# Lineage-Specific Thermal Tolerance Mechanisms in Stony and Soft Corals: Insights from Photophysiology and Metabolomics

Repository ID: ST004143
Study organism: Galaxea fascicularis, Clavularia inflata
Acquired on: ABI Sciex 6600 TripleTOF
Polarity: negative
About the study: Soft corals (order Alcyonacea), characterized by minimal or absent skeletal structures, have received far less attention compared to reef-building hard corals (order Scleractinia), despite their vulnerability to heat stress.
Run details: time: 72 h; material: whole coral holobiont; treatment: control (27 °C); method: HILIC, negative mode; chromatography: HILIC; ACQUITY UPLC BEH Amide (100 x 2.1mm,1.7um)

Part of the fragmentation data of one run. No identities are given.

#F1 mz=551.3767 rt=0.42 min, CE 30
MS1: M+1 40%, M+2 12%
> {295.1353, 5}
> {549.6251, 1}
> {551.3776, 100}

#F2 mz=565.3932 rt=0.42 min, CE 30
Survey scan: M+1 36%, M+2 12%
> {309.1520, 3}
> {565.3932, 100}

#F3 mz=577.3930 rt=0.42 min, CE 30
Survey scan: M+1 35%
> {295.1320, 1}
> {309.1485, 1}
> {323.1647, 2}
> {565.3937, 9}
> {577.3928, 100}

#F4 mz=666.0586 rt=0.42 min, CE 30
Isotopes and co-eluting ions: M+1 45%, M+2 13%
> {323.1691, 1}
> {577.3754, 1}
> {577.3946, 3}
> {577.4124, 3}
> {577.4537, 1}
> {620.0430, 1}
> {663.9455, 1}
> {666.0576, 100}

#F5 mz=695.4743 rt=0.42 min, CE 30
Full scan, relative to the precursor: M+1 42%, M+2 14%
> {439.2366, 1}
> {695.4755, 100}

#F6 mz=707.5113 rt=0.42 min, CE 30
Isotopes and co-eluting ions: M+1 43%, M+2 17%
> {695.4802, 3}
> {707.5162, 100}

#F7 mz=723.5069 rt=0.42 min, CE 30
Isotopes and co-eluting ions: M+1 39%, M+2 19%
> {579.3951, 1}
> {707.5049, 1}
> {723.5073, 100}

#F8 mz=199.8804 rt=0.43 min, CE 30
> {57.9766, 13}
> {97.9145, 12}
> {135.9321, 4}
> {141.9062, 100}

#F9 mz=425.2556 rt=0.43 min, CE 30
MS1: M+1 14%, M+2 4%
> {96.9587, 1}
> {381.2263, 2}
> {425.2554, 100}

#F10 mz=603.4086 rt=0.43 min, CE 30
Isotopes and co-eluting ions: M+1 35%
> {309.1693, 1}
> {323.1662, 2}
> {601.4860, 1}
> {603.4061, 100}

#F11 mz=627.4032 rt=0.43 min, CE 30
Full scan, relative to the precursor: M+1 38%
> {323.1718, 1}
> {565.3874, 1}
> {603.3735, 1}
> {603.4269, 1}
> {625.4008, 1}
> {627.4070, 100}

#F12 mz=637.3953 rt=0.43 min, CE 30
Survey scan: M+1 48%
> {309.1505, 1}
> {627.4051, 2}
> {635.3372, 1}
> {635.4384, 2}
> {637.3969, 100}
